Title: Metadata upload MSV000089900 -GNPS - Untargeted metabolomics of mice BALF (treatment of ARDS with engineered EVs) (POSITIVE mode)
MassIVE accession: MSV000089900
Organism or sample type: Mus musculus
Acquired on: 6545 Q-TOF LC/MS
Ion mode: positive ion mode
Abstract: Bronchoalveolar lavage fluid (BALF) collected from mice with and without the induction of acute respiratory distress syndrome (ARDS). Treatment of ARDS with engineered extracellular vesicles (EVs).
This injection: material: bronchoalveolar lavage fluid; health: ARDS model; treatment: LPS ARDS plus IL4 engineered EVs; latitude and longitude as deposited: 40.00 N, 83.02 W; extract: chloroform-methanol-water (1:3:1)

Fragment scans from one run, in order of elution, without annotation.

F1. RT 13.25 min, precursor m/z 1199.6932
613.803	0.02
1004.468	0.04
1022.000	0.04
1022.057	0.02
1193.079	0.04
1193.984	0.04
1196.807	0.03
1197.237	0.01
1199.694	1.00

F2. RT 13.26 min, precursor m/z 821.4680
183.108	0.01
673.794	0.01
734.861	0.01
737.975	0.03
751.789	0.01
754.610	0.01
760.685	0.01
780.933	0.01
792.971	0.03
813.001	0.01
813.183	0.03
815.452	0.01
816.083	0.03
816.561	0.01
817.149	0.03
818.250	0.03
818.698	0.02
818.820	0.03
818.878	0.03
819.002	0.02
819.125	0.03
819.305	0.02
821.468	1.00

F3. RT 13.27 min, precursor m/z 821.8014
201.127	0.01
531.044	0.01
682.953	0.01
764.039	0.01
781.220	0.02
791.367	0.01
801.900	0.02
815.545	0.01
816.490	0.02
817.694	0.02
817.868	0.02
818.463	0.03
818.910	0.02
819.005	0.01
819.813	0.03
820.122	0.03
820.277	0.02
821.802	1.00

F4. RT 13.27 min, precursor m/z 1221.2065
557.509	0.02
1169.549	0.01
1181.569	0.01
1206.084	0.01
1210.616	0.01
1211.534	0.03
1218.567	0.03
1218.671	0.01
1221.207	1.00

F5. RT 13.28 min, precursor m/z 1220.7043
948.909	0.02
1114.169	0.01
1190.893	0.01
1209.370	0.01
1209.415	0.05
1211.269	0.03
1211.330	0.01
1217.264	0.01
1218.580	0.05
1220.706	1.00

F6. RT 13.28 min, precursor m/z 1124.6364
133.100	0.01
1028.923	0.02
1036.773	0.01
1099.279	0.01
1106.657	0.02
1111.478	0.03
1119.261	0.01
1119.900	0.04
1121.868	0.01
1121.960	0.04
1122.127	0.01
1122.372	0.01
1122.620	0.04
1122.675	0.02
1122.779	0.01
1122.921	0.01
1123.110	0.04
1124.636	1.00

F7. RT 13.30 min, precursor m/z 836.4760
79.052	0.01
81.033	0.01
640.249	0.01
716.047	0.02
796.164	0.02
802.245	0.01
803.586	0.02
806.035	0.01
815.808	0.01
821.116	0.01
823.618	0.01
825.253	0.01
828.696	0.04
828.767	0.01
831.342	0.02
831.416	0.01
831.705	0.02
832.777	0.05
832.894	0.03
833.078	0.02
833.560	0.01
834.931	0.01
836.479	1.00

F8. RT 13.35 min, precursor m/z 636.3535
250.181	0.02
409.164	0.93
410.168	0.04
511.997	0.02
545.279	0.04
604.945	0.02
617.682	0.05
621.098	0.03
622.110	0.02
624.348	0.03
625.339	0.03
629.229	0.03
630.421	0.05
632.705	0.05
636.352	1.00

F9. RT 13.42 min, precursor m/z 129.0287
68.979	0.03
83.083	0.01
84.960	0.02
85.011	0.02
97.004	0.22
98.984	0.04
100.934	0.09
100.955	0.02
101.006	0.02
109.022	0.07
129.030	1.00

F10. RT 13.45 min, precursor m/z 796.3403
127.148	0.08
409.163	0.26
410.165	0.17
564.888	0.01
669.783	0.09
756.966	0.01
757.080	0.02
757.916	0.12
758.123	0.12
758.717	0.10
759.997	0.12
782.116	0.02
784.305	0.04
787.239	0.12
790.312	0.12
790.447	0.02
790.861	0.12
790.980	0.03
791.413	0.09
792.413	0.15
792.714	0.04
793.645	0.12
793.770	0.02
793.853	0.13
794.154	0.01
794.248	0.12
794.359	0.01
794.465	0.12
794.585	0.03
796.335	1.00

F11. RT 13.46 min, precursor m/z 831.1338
79.053	0.01
416.812	0.02
693.080	0.02
717.087	0.01
737.912	0.01
775.945	0.03
778.317	0.01
794.509	0.02
807.553	0.02
808.944	0.01
817.426	0.01
822.710	0.03
823.745	0.02
826.226	0.02
826.513	0.02
826.663	0.03
826.746	0.01
827.414	0.02
828.090	0.02
828.131	0.03
828.323	0.03
828.374	0.02
828.633	0.03
828.704	0.01
829.029	0.03
831.133	1.00

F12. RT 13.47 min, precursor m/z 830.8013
205.108	0.02
635.543	0.03
666.731	0.01
705.088	0.03
741.990	0.01
790.252	0.01
790.520	0.03
800.042	0.02
813.509	0.03
817.928	0.03
819.164	0.01
820.175	0.04
820.656	0.01
821.411	0.01
823.531	0.01
824.953	0.02
825.402	0.01
826.697	0.04
826.800	0.01
827.320	0.03
827.490	0.04
827.591	0.04
827.902	0.03
828.465	0.03
828.600	0.01
828.812	0.04
828.922	0.04
829.025	0.01
830.800	1.00

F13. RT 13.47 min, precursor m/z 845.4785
557.913	0.01
786.006	0.02
796.064	0.01
802.212	0.02
821.524	0.01
828.901	0.01
839.049	0.02
839.298	0.04
841.043	0.02
842.582	0.03
843.080	0.01
843.341	0.02
843.413	0.01
843.517	0.02
843.653	0.01
843.712	0.02
843.936	0.03
845.475	1.00

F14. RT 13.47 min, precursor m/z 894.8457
166.094	0.03
693.096	0.02
721.454	0.05
739.897	0.05
745.403	0.01
799.002	0.02
832.431	0.03
840.729	0.02
864.646	0.05
865.143	0.05
874.883	0.05
878.905	0.03
882.343	0.05
882.443	0.01
884.150	0.01
889.594	0.05
889.668	0.01
889.914	0.05
891.763	0.10
891.886	0.01
892.904	0.08
893.032	0.01
893.078	0.01
893.296	0.04
894.846	1.00

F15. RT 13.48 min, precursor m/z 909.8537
409.710	0.01
496.351	0.01
780.883	0.02
858.385	0.01
872.915	0.02
875.854	0.03
886.856	0.01
889.196	0.01
892.537	0.03
898.439	0.03
899.175	0.01
899.277	0.03
900.200	0.01
900.274	0.03
903.865	0.01
903.975	0.01
906.742	0.01
907.062	0.03
907.185	0.01
907.645	0.02
907.772	0.02
908.038	0.03
908.191	0.04
909.855	1.00

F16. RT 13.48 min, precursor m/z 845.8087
123.079	0.01
445.264	0.01
771.975	0.01
824.769	0.02
827.111	0.03
829.500	0.03
831.124	0.01
832.663	0.03
834.329	0.02
836.537	0.02
839.771	0.02
842.214	0.01
843.486	0.02
843.587	0.03
843.790	0.05
845.811	1.00

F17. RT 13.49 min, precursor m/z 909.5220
686.655	0.01
771.516	0.01
815.498	0.01
823.508	0.02
832.420	0.02
849.558	0.01
855.386	0.02
859.937	0.03
864.757	0.03
865.241	0.01
867.256	0.03
867.357	0.01
887.488	0.03
888.503	0.01
892.481	0.01
894.144	0.01
896.798	0.03
900.341	0.01
902.096	0.01
903.190	0.01
904.507	0.01
905.732	0.03
906.233	0.01
906.646	0.03
907.185	0.01
907.698	0.02
907.749	0.03
909.525	1.00

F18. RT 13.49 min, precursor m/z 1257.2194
1151.846	0.01
1212.056	0.01
1213.761	0.01
1220.294	0.01
1250.385	0.04
1253.059	0.03
1253.573	0.01
1257.216	1.00

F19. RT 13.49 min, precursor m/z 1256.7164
764.278	0.01
1134.691	0.01
1241.850	0.05
1242.708	0.04
1249.224	0.01
1252.873	0.01
1253.798	0.02
1254.703	0.02
1254.967	0.01
1256.716	1.00

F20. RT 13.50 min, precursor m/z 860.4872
660.710	0.01
679.107	0.01
694.715	0.02
813.198	0.01
820.954	0.02
824.804	0.02
826.821	0.01
842.503	0.01
850.485	0.01
853.829	0.02
856.015	0.01
856.672	0.02
857.034	0.03
857.691	0.02
858.182	0.02
858.287	0.01
858.352	0.02
858.638	0.02
858.819	0.02
858.935	0.01
860.485	1.00

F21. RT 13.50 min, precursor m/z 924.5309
128.950	0.01
595.334	0.01
787.478	0.01
818.626	0.01
836.334	0.01
891.977	0.01
912.806	0.03
914.835	0.01
919.279	0.01
920.502	0.02
920.609	0.03
921.279	0.03
921.341	0.01
921.524	0.03
921.602	0.01
922.061	0.01
922.245	0.03
922.386	0.02
922.503	0.02
922.543	0.05
922.788	0.03
924.531	1.00

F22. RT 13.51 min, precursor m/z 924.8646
741.670	0.02
777.262	0.04
823.750	0.01
859.423	0.02
866.808	0.03
894.138	0.01
899.487	0.02
901.431	0.03
901.492	0.02
903.534	0.03
907.146	0.01
914.144	0.04
914.288	0.01
916.540	0.02
918.663	0.01
918.888	0.02
919.216	0.04
919.727	0.04
919.906	0.04
920.521	0.01
920.796	0.04
921.255	0.01
921.592	0.03
921.992	0.03
922.861	0.01
924.863	1.00

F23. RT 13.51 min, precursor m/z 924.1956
89.060	0.02
724.874	0.01
865.984	0.01
889.532	0.01
909.878	0.02
913.829	0.03
917.797	0.01
918.526	0.01
920.093	0.02
920.770	0.01
921.482	0.02
921.508	0.02
921.623	0.01
921.875	0.03
922.390	0.03
922.444	0.01
924.195	1.00

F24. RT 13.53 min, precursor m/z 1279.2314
490.993	0.01
756.237	0.04
1156.402	0.01
1157.455	0.01
1199.136	0.01
1201.999	0.01
1209.579	0.01
1223.345	0.01
1244.124	0.01
1270.964	0.01
1273.661	0.02
1273.724	0.01
1274.187	0.02
1275.006	0.02
1275.259	0.02
1277.546	0.05
1277.711	0.01
1279.230	1.00

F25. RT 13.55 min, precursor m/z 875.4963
80.049	0.01
820.438	0.03
841.280	0.03
845.301	0.01
851.927	0.03
852.871	0.02
864.934	0.01
869.912	0.01
870.136	0.03
870.207	0.01
872.157	0.02
872.933	0.03
873.195	0.03
873.490	0.02
873.633	0.03
873.954	0.03
875.495	1.00

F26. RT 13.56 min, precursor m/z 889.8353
521.404	0.01
701.019	0.01
837.877	0.02
838.881	0.02
861.670	0.01
873.870	0.02
877.297	0.01
877.463	0.02
879.464	0.01
880.529	0.01
883.403	0.02
883.477	0.02
884.053	0.02
885.474	0.02
886.031	0.02
886.331	0.01
886.601	0.02
886.959	0.02
887.027	0.01
887.691	0.02
889.835	1.00

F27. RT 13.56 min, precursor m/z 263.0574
198.939	0.03
230.891	0.03
230.938	0.01
230.964	0.05
230.985	0.04
231.028	0.02
231.074	0.02
232.070	0.01
234.118	0.07
244.966	0.02
263.058	1.00

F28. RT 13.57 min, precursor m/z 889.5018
622.846	0.01
699.924	0.01
747.508	0.01
808.166	0.02
842.824	0.01
866.757	0.01
880.369	0.03
882.458	0.03
886.619	0.01
886.673	0.03
886.755	0.01
887.324	0.01
887.360	0.03
887.536	0.01
887.619	0.06
887.897	0.03
889.501	1.00

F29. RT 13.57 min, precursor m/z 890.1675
708.379	0.01
731.485	0.03
756.709	0.02
827.573	0.03
850.806	0.03
853.215	0.01
866.481	0.02
866.612	0.01
872.955	0.01
877.985	0.03
879.263	0.03
882.689	0.01
883.637	0.02
884.564	0.01
885.581	0.03
885.682	0.01
886.812	0.03
887.696	0.03
888.397	0.03
890.168	1.00

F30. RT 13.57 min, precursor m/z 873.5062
665.116	0.01
696.067	0.01
717.807	0.03
792.653	0.03
792.929	0.01
815.634	0.01
827.711	0.01
831.040	0.03
837.250	0.01
846.319	0.03
849.855	0.01
852.871	0.01
853.489	0.01
856.162	0.03
858.131	0.01
860.861	0.03
860.983	0.01
861.963	0.01
863.677	0.03
864.381	0.01
867.185	0.01
867.234	0.02
867.503	0.02
867.828	0.02
868.205	0.03
869.490	0.03
871.107	0.02
871.292	0.05
871.977	0.01
873.509	1.00

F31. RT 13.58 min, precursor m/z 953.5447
89.058	0.02
298.167	0.01
428.724	0.01
868.348	0.01
905.571	0.02
934.043	0.01
935.690	0.03
946.512	0.03
947.684	0.01
949.770	0.01
950.093	0.03
950.328	0.03
950.885	0.03
950.945	0.04
950.993	0.05
951.247	0.04
951.732	0.01
951.974	0.04
953.547	1.00

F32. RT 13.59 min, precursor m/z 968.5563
133.082	0.01
568.321	0.01
577.322	0.01
825.013	0.01
876.822	0.01
905.291	0.01
922.427	0.03
945.259	0.01
948.590	0.03
953.531	0.01
963.492	0.03
965.995	0.03
966.087	0.01
966.572	0.03
968.556	1.00

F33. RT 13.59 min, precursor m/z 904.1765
81.937	0.01
739.337	0.02
742.673	0.01
783.917	0.01
797.213	0.01
807.292	0.01
852.185	0.01
857.146	0.01
866.509	0.01
870.200	0.02
886.531	0.02
889.156	0.01
891.195	0.02
891.419	0.01
893.246	0.02
895.708	0.01
898.346	0.02
899.124	0.02
900.446	0.02
902.644	0.03
904.178	1.00

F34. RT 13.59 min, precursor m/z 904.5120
523.185	0.01
793.656	0.02
796.594	0.02
832.577	0.01
839.590	0.01
881.959	0.01
883.440	0.02
885.994	0.01
889.811	0.01
890.832	0.02
891.120	0.02
896.282	0.01
900.300	0.02
900.930	0.02
901.552	0.01
901.675	0.02
902.196	0.02
902.324	0.01
902.695	0.01
904.513	1.00

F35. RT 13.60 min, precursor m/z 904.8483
149.096	0.01
821.890	0.02
843.434	0.02
847.798	0.01
889.959	0.01
891.694	0.02
899.172	0.02
900.098	0.03
900.384	0.01
900.643	0.02
901.608	0.02
902.650	0.03
902.744	0.02
904.847	1.00

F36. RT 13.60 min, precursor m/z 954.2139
687.902	0.04
831.263	0.01
852.183	0.02
902.112	0.01
922.574	0.01
929.620	0.03
932.533	0.01
933.180	0.02
933.536	0.04
934.099	0.04
934.184	0.01
940.459	0.04
945.219	0.04
947.555	0.01
947.740	0.04
947.861	0.01
949.363	0.03
949.454	0.04
949.972	0.04
951.662	0.04
952.665	0.01
954.213	1.00

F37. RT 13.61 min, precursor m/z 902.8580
298.160	0.01
307.860	0.02
340.202	0.02
519.465	0.04
794.956	0.04
815.322	0.02
825.322	0.01
830.654	0.01
840.608	0.01
864.807	0.02
878.936	0.02
896.781	0.01
896.874	0.01
897.076	0.02
898.232	0.01
901.120	0.02
901.332	0.04
902.858	1.00

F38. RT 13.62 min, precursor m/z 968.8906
81.031	0.02
91.052	0.01
434.906	0.01
843.830	0.01
849.136	0.01
865.055	0.02
867.169	0.01
871.078	0.03
890.782	0.04
939.493	0.04
944.991	0.04
947.166	0.03
954.667	0.04
955.856	0.02
956.641	0.01
957.767	0.01
961.782	0.04
963.605	0.01
965.038	0.04
965.864	0.01
966.250	0.03
966.897	0.01
966.989	0.04
967.179	0.02
967.340	0.02
968.889	1.00

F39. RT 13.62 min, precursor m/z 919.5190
282.237	0.01
728.780	0.01
825.714	0.01
882.044	0.02
885.090	0.03
894.081	0.01
897.148	0.03
905.171	0.01
908.911	0.02
910.906	0.03
911.850	0.01
912.898	0.03
913.306	0.03
916.782	0.03
917.206	0.03
917.512	0.04
919.520	1.00

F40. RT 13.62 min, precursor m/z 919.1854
669.319	0.02
837.836	0.01
867.846	0.01
902.888	0.03
904.158	0.03
913.684	0.02
914.774	0.02
915.919	0.03
916.709	0.01
916.779	0.01
916.985	0.03
917.409	0.01
919.189	1.00
